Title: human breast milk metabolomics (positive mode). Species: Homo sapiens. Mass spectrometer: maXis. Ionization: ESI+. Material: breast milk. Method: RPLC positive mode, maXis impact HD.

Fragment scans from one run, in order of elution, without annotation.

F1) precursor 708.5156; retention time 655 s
m/z 439.2053[0.192];495.2684[0.692];496.2724[0.190];551.3326[1.000];552.3350[0.403];553.3352[0.106];607.3950[0.977];608.3991[0.453];663.4574[0.611];664.4597[0.382].

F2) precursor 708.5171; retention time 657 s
m/z 439.2054[0.221];495.2688[0.982];496.2729[0.318];551.3311[1.000];552.3353[0.392];553.3367[0.143];607.3951[0.925];608.3973[0.392];663.4586[0.756];664.4589[0.355].

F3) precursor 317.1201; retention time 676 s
m/z 113.0610[0.240];150.1054[0.118];197.1923[0.111];203.1093[0.126];233.1766[0.113];244.1330[0.120];259.1252[0.204];297.1863[0.118];298.2840[0.109];317.1223[1.000].

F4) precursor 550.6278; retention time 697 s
m/z 102.0679[0.084];123.0465[0.076];139.1115[0.077];157.1246[0.086];163.1084[0.074];189.0466[0.077];193.2018[0.084];261.1456[0.080];423.2339[0.078];550.6249[1.000].

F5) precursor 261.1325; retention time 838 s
m/z 72.0260[0.092];91.0591[0.085];106.0731[0.076];137.0607[0.122];145.0660[0.090];161.0967[0.240];162.0922[0.077];217.1060[0.090];221.1580[0.077];261.1334[1.000].

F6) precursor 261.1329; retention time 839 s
m/z 91.0555[0.112];105.0717[0.159];143.0906[0.096];161.0998[0.283];163.1191[0.108];189.0908[0.186];206.1207[0.168];210.8806[0.140];245.1635[0.109];261.1330[1.000].

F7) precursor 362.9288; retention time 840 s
m/z 90.9762[0.718];143.0430[0.239];158.9657[1.000];172.1003[0.263];185.0453[0.482];203.0527[0.263];226.9516[0.682];347.0956[0.651];360.2067[0.251];361.2090[0.286].
